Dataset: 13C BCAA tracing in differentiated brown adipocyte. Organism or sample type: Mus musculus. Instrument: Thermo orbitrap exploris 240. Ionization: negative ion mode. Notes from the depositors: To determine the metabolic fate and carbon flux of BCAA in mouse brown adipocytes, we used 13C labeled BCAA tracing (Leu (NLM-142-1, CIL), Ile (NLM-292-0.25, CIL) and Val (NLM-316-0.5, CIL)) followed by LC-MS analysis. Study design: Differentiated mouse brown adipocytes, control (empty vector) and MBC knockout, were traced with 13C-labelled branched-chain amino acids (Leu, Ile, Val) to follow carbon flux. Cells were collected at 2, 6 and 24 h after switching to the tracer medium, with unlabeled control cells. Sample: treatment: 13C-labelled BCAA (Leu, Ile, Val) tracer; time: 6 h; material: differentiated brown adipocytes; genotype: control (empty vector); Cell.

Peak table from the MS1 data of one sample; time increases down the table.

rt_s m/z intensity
18 201.0712 1.1e5
32 114.9363 8.1e5
32 293.1798 7.6e5
32 146.9084 4.7e5
32 213.0557 4.3e5
32 281.2487 4.2e5
32 305.0821 3.7e5
32 269.2487 3.0e5
32 215.0328 2.5e5
32 253.2174 2.5e5
32 229.0506 2.4e5
32 148.9065 2.3e5
32 137.0244 1.7e5
32 463.3277 1.4e5
32 123.9021 1.4e5
32 321.2108 1.3e5
32 134.0472 1.3e5
32 181.0255 1.2e5
32 98.0247 1.2e5
32 201.9577 1.1e5
32 115.0401 1.0e5
32 143.1078 9.8e4
32 79.9567 9.3e4
32 147.9466 8.7e4
32 228.2050 7.5e4
32 114.0197 7.4e4
32 465.3042 1.0e6
32 187.0070 9.9e5
32 279.1637 9.6e5
32 353.1998 8.5e5
32 172.9913 8.4e5
32 337.2363 8.4e5
32 209.0853 6.6e5
32 365.2668 6.3e5
32 309.1744 5.7e5
32 126.9051 4.7e5
32 156.9908 4.0e5
32 88.0040 4.0e5
32 421.2263 3.9e5
32 195.0696 3.8e5
32 73.0295 3.8e5
32 310.9021 3.7e5
32 241.2174 3.7e5
32 411.2419 3.3e5
32 179.0380 3.0e5
32 279.1272 2.9e5
32 179.0560 2.7e5
32 117.9287 2.7e5
32 337.2057 2.4e5
32 367.3576 2.3e5
32 311.2960 2.3e5
32 425.2576 2.2e5
32 182.0095 2.1e5
32 323.1901 2.1e5
32 119.9470 2.1e5
32 251.1289 2.0e5
32 367.2156 1.8e5
32 168.9893 1.8e5
32 381.2312 1.7e5
32 155.8742 1.6e5
32 337.1327 1.6e5
32 187.0419 1.5e5
32 201.9665 1.5e5
32 72.9931 1.5e5
32 367.2307 1.4e5
32 239.0674 1.3e5
32 377.2362 1.3e5
32 381.3734 1.2e5
32 241.0722 1.2e5
32 124.0074 1.2e5
32 381.2407 1.2e5
32 242.0518 1.1e5
32 223.1009 1.1e5
32 393.2674 1.1e5
32 208.9346 1.0e5
32 395.3891 9.7e4
32 312.2548 9.3e4
32 269.2124 8.8e4
32 313.1915 8.8e4
32 345.2813 8.5e4
32 235.9536 7.2e4
32 130.9573 7.1e4
32 280.1171 7.1e4
32 465.2890 6.9e5
32 424.1773 4.4e5
32 314.9389 4.4e5
32 316.9361 3.5e5
32 469.2841 1.7e5
32 239.0773 1.7e5
32 256.9611 1.6e5
32 200.9864 1.6e5
32 292.8915 1.6e5
32 201.0227 1.5e5
32 114.9342 1.3e5
32 368.2412 1.3e5
32 419.2387 1.3e5
32 481.2992 1.2e5
32 374.8942 1.0e5
32 297.2437 9.8e4
32 257.0604 9.7e4
32 440.1514 9.0e4
32 318.9332 8.5e4
32 446.2328 8.3e4
32 241.9684 7.7e4
32 463.3456 7.4e4
32 197.0429 7.0e4
32 171.1026 7.0e4
33 410.1615 1.0e6
33 213.0153 9.2e5
33 179.9889 7.6e5
33 421.2028 5.5e5
33 181.0540 4.4e5
33 161.9136 3.8e5
33 258.1219 3.6e5
33 221.0489 3.5e5
33 305.1759 3.3e5
33 226.0180 3.3e5
33 455.2683 3.0e5
33 213.9638 3.0e5
33 665.3921 2.2e5
33 383.1423 2.1e5
33 208.9405 2.0e5
33 223.0202 1.9e5
33 156.0014 1.8e5
33 286.1352 1.7e5
33 160.9566 1.6e5
33 81.2966 1.6e5
33 687.3737 1.4e5
33 495.1393 1.2e5
33 233.0854 1.1e5
33 277.1809 1.1e5
33 255.9921 9.7e4
33 194.8558 7.7e4
33 215.0019 7.6e4
33 212.0023 9.0e5
33 441.2526 6.4e5
33 651.3761 5.2e5
33 158.9391 3.5e5
33 659.3424 3.5e5
33 417.2102 3.4e5
33 673.3578 3.4e5
33 426.1356 2.5e5
33 423.1610 1.9e5
33 116.0354 1.7e5
33 239.9702 1.6e5
33 437.2576 1.5e5
33 75.0088 1.5e5
33 156.9986 1.5e5
33 425.1092 1.3e5
33 135.9710 1.2e5
33 315.1368 1.1e5
33 322.1333 1.0e5
33 439.1248 9.1e4
33 210.9997 8.5e4
33 118.9269 7.2e4
34 277.1447 7.9e5
34 396.1459 7.7e5
34 467.3048 5.7e5
34 623.3451 5.4e5
34 183.0118 5.2e5
34 637.3601 4.7e5
34 249.1499 3.2e5
34 94.0046 2.2e5
34 409.1455 2.1e5
34 412.1199 2.0e5
34 489.1904 1.5e5
34 411.0936 1.5e5
34 77.7929 1.3e5
34 369.1269 1.3e5
35 379.1558 6.5e5
35 382.1302 6.2e5
35 73.0295 3.9e5
35 337.1846 3.7e5
35 239.9974 2.6e5
35 308.1176 1.9e5
35 96.9601 1.6e5
35 129.0306 1.4e5
35 481.1237 1.3e5
35 217.0176 1.0e5
35 198.0047 9.3e4
35 306.1018 7.3e4
35 309.1532 7.7e5
35 323.1689 6.9e5
35 169.0142 5.0e5
35 617.0801 2.7e5
36 447.0640 1.0e6
36 203.0021 8.7e5
36 166.0405 7.7e5
36 295.1375 7.4e5
36 126.9530 3.8e5
37 91.0220 9.4e5
37 297.0474 8.1e5
37 114.9947 4.4e5
37 569.2440 4.3e5
37 135.0759 2.0e5
37 416.0217 1.8e5
37 209.0454 1.1e5
37 121.0314 8.1e4
37 491.0146 7.5e4
38 179.9890 7.1e5
38 207.1391 6.8e5
38 113.9914 6.7e5
38 126.9957 6.7e5
38 266.1195 6.5e5
38 299.0266 6.4e5
38 221.1548 6.3e5
38 251.0598 4.0e5
38 390.2396 3.8e5
38 202.0675 2.6e5
38 79.9573 2.4e5
38 197.1550 2.2e5
38 281.1251 2.1e5
38 265.0752 1.6e5
38 112.0517 1.1e5
38 131.9444 1.1e5
38 180.0302 9.8e4
38 154.0371 9.8e4
38 392.9050 9.8e4
38 116.9209 9.5e4
39 172.9579 1.0e6
39 224.0280 8.3e5
39 232.9248 7.3e5
39 285.0440 4.8e5
39 314.9281 4.6e5
39 202.0885 4.2e5
39 254.9612 4.0e5
39 377.0731 2.8e5
39 301.1661 2.1e5
39 232.9791 2.1e5
39 292.9460 1.8e5
39 111.9472 1.8e5
39 154.9475 1.7e5
39 188.9863 1.6e5
39 149.9945 1.6e5
39 138.9707 1.6e5
39 202.0514 1.6e5
39 297.1345 1.5e5
39 202.1043 1.4e5
39 196.9944 1.2e5
39 247.9177 1.2e5
39 233.9244 1.1e5
39 396.9306 1.1e5
39 417.8724 1.0e5
39 165.0193 9.9e4
39 237.0804 8.6e4
40 193.0541 9.8e5
40 120.0569 3.1e5
40 84.9512 2.6e5
40 166.0146 1.8e5
40 173.9574 9.7e4
41 246.0079 7.7e5
41 169.0870 5.8e5
41 241.0872 2.5e5
41 243.0524 2.0e5
42 149.0096 6.8e5
42 115.9208 6.4e5
42 119.9470 6.0e5
42 350.2082 5.9e5
42 135.9452 5.2e5
42 154.0636 4.9e5
42 237.1497 3.1e5
42 200.0466 2.3e5
42 137.9406 2.0e5
42 121.9720 1.7e5
42 92.9280 1.4e5
42 171.0662 1.2e5
42 166.9820 1.2e5
42 130.9442 8.6e5
42 144.0455 6.9e5
42 193.0871 3.7e5
42 121.9441 2.3e5
42 309.2062 2.2e5
42 98.0248 2.2e5
42 182.9969 2.1e5
42 215.1288 7.0e4
43 177.0405 8.7e5
43 207.0121 8.7e5
43 269.2124 8.4e5
43 203.0867 6.7e5
43 155.0714 5.7e5
43 365.2669 5.3e5
43 267.0910 5.2e5
43 323.1902 5.0e5
43 461.3121 4.4e5
43 301.2175 4.3e5
43 169.1234 4.3e5
43 183.1390 3.9e5
43 183.1027 3.0e5
43 157.0869 2.9e5
43 311.2959 2.9e5
43 201.0708 2.5e5
43 157.0061 2.5e5
43 235.1817 2.3e5
43 179.0714 2.1e5
44 221.1547 6.6e5
44 238.9592 6.5e5
44 134.8947 3.3e5
44 340.2101 3.0e5
44 220.1466 2.4e5
44 127.0013 9.4e4
44 136.8917 9.1e4
45 225.9267 1.1e6
45 158.9773 9.5e5
45 243.8994 7.3e5
45 143.9915 5.0e5
45 401.8986 4.5e5
45 245.8948 3.1e5
45 417.8725 2.4e5
45 235.9738 2.0e5
45 217.8781 2.0e5
45 236.9924 1.9e5
45 204.0000 1.7e5
45 116.9725 1.6e5
45 486.8765 1.6e5
45 502.8503 1.3e5
45 210.9464 1.1e5
45 231.0430 1.0e5
45 222.9529 9.6e4
45 482.2948 9.0e4
45 148.9702 8.9e4
45 352.9919 8.5e4
45 143.0715 8.0e4
46 244.8973 1.1e6
46 162.9399 4.6e5
46 253.1114 4.3e5
46 332.8955 3.6e5
46 124.9841 2.8e5
46 284.9705 2.3e5
46 287.9450 2.2e5
46 219.9777 2.1e5
46 247.9176 1.8e5
46 242.1010 1.5e5
46 286.9676 1.5e5
46 289.9420 1.2e5
46 255.1006 7.8e4
46 248.0178 7.3e4
47 206.9613 8.4e5
47 292.0151 2.0e5
47 289.9590 1.6e5
47 169.0175 1.5e5
47 355.0102 1.2e5
47 283.0365 8.1e4
48 130.0591 5.1e5
48 205.9677 4.3e5
48 179.0382 3.4e5
48 126.9360 2.3e5
48 119.0171 2.2e5
48 128.9330 1.6e5
48 156.9635 1.3e5
48 294.0123 1.3e5
48 252.1163 1.2e5
48 357.0072 9.2e4
48 205.9595 8.7e4
48 262.9231 8.0e4
48 91.0553 7.5e4
48 315.1887 7.2e4
48 299.0822 1.3e5
48 327.9915 8.6e4
48 298.9552 8.2e4
48 167.8368 7.5e4
48 321.1056 7.2e4
48 363.0290 7.0e4
48 239.0958 6.9e4
49 113.9914 3.7e5
49 361.0319 1.3e5
49 305.0313 1.3e5
49 144.1111 9.4e4
50 189.9549 8.2e5
50 193.0345 7.6e5
50 263.1289 2.5e5
50 211.0587 2.3e5
50 216.0756 1.5e5
50 375.1439 1.1e5
50 247.1033 7.4e4
51 233.0530 2.2e5
51 378.1182 1.8e5
51 209.0086 1.6e5
51 180.0302 9.7e4
52 351.2205 1.1e6
52 116.9286 9.0e5
52 136.0819 7.1e5
52 287.1210 4.9e5
52 309.1151 4.3e5
52 135.0667 2.8e5
52 413.2978 2.0e5
52 451.2059 1.7e5
52 278.0122 1.1e5
52 248.0599 8.8e4
52 241.0216 8.2e4
53 202.0879 5.4e5
53 236.0275 3.2e5
53 195.0317 2.5e5
53 273.1108 1.7e5
53 239.2016 1.4e5
53 219.0502 1.0e5
53 507.0786 9.3e4
53 394.0922 9.2e4
53 215.0380 9.2e4
53 303.0950 7.9e4
54 241.2174 5.3e5
